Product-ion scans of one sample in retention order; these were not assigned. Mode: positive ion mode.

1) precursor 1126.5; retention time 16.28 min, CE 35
1062.6 / 100%; 1109.6 / 29%; 1045.6 / 15%; 1108.6 / 14%; 1044.7 / 8%; 750.5 / 5%

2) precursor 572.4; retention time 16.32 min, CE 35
555.5 / 100%; 175.1 / 47%; 554.6 / 46%; 519.5 / 18%; 520.5 / 16%; 538.4 / 15%; 537.5 / 13%; 286.2 / 11%; 512.5 / 10%; 494.5 / 8%; 536.4 / 7%; 271.2 / 7%; 243.2 / 7%; 416.3 / 6%; 228.2 / 6%; 303.2 / 6%; 415.3 / 5%; 385.2 / 5%

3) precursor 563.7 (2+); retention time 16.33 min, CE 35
554.8 / 100%; 865.5 / 53%; 546.2 / 34%; 475.4 / 29%; 531.9 / 28%; 519.3 / 22%; 622.5 / 17%; 555.4 / 16%; 750.5 / 16%; 523.1 / 15%; 509.3 / 15%; 980.4 / 12%; 545.3 / 9%; 262.1 / 9%; 635.2 / 8%; 275.2 / 8%; 377.2 / 7%; 537.8 / 7%; 553.9 / 7%; 866.5 / 6%; 962.5 / 6%; 834.4 / 6%

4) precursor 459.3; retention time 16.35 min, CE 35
175.1 / 100%; 442.4 / 75%; 424.3 / 55%; 441.5 / 31%; 286.2 / 16%; 425.4 / 12%; 406.4 / 11%; 423.3 / 10%; 407.3 / 9%; 450.5 / 8%; 243.2 / 8%; 158.1 / 7%; 399.4 / 7%; 303.3 / 7%; 440.6 / 5%; 157.1 / 5%; 381.4 / 5%

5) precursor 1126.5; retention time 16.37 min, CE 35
1062.6 / 100%; 1109.6 / 27%; 1045.5 / 16%; 1108.7 / 14%; 1044.6 / 6%; 750.4 / 4%

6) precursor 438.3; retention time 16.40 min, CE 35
310.2 / 100%; 211.1 / 8%; 420.3 / 5%

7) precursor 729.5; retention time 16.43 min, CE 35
601.4 / 100%; 711.5 / 81%; 526.4 / 47%; 583.4 / 26%; 530.4 / 25%; 431.3 / 21%; 413.3 / 10%; 565.4 / 9%; 508.4 / 9%; 299.1 / 7%; 712.5 / 7%; 498.6 / 6%; 356.2 / 6%; 374.3 / 6%; 693.6 / 5%; 398.2 / 5%; 427.3 / 4%

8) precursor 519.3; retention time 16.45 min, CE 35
305.2 / 100%; 501.3 / 63%; 483.3 / 21%; 475.3 / 19%; 204.2 / 19%; 287.2 / 14%; 373.2 / 11%; 355.3 / 9%; 187.1 / 8%; 215.0 / 7%; 186.2 / 7%; 316.2 / 7%; 466.4 / 6%; 457.3 / 6%; 418.3 / 5%; 477.4 / 5%; 269.2 / 5%

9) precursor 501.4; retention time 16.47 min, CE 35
275.2 / 100%; 483.5 / 60%; 257.2 / 58%; 355.2 / 31%; 373.4 / 30%; 388.3 / 26%; 242.2 / 17%; 492.1 / 16%; 465.4 / 15%; 227.0 / 13%; 482.5 / 12%; 466.4 / 10%; 147.1 / 9%; 493.0 / 9%; 199.0 / 7%; 240.1 / 7%; 489.8 / 6%; 484.5 / 6%; 258.2 / 6%; 457.4 / 5%; 239.2 / 4%; 469.2 / 4%

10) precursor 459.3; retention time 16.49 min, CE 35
175.0 / 100%; 442.3 / 86%; 424.4 / 52%; 441.2 / 27%; 286.2 / 18%; 406.3 / 15%; 425.3 / 14%; 407.3 / 12%; 158.1 / 9%; 423.3 / 8%; 243.2 / 7%; 303.3 / 7%; 399.3 / 6%; 450.5 / 6%; 302.2 / 6%; 250.2 / 4%; 449.8 / 4%; 157.1 / 4%

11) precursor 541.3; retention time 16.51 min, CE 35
413.3 / 100%; 369.2 / 19%; 497.3 / 14%; 523.5 / 10%; 532.5 / 6%; 522.5 / 6%; 531.5 / 6%; 480.4 / 4%

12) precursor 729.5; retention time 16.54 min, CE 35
601.4 / 100%; 711.5 / 84%; 526.5 / 47%; 583.5 / 26%; 530.4 / 24%; 431.4 / 20%; 565.4 / 10%; 508.3 / 8%; 299.2 / 8%; 413.4 / 7%; 712.5 / 7%; 498.6 / 6%; 356.3 / 6%; 374.4 / 5%; 398.3 / 5%; 693.6 / 5%; 427.2 / 4%

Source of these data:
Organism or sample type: Homo sapiens
Instrument: Thermo LTQ XL
This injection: fraction: gel slice P; method: gel loaded with 2ug_Protein; treatment: exercise on treadmill; material: sweat; chromatography: Reversed phase; Easy-Spray PepMap 50µm x 150µm, 100Å, 2µm
Title: The in-gel proteomic characterization of exercise-induced sweat - (part III)
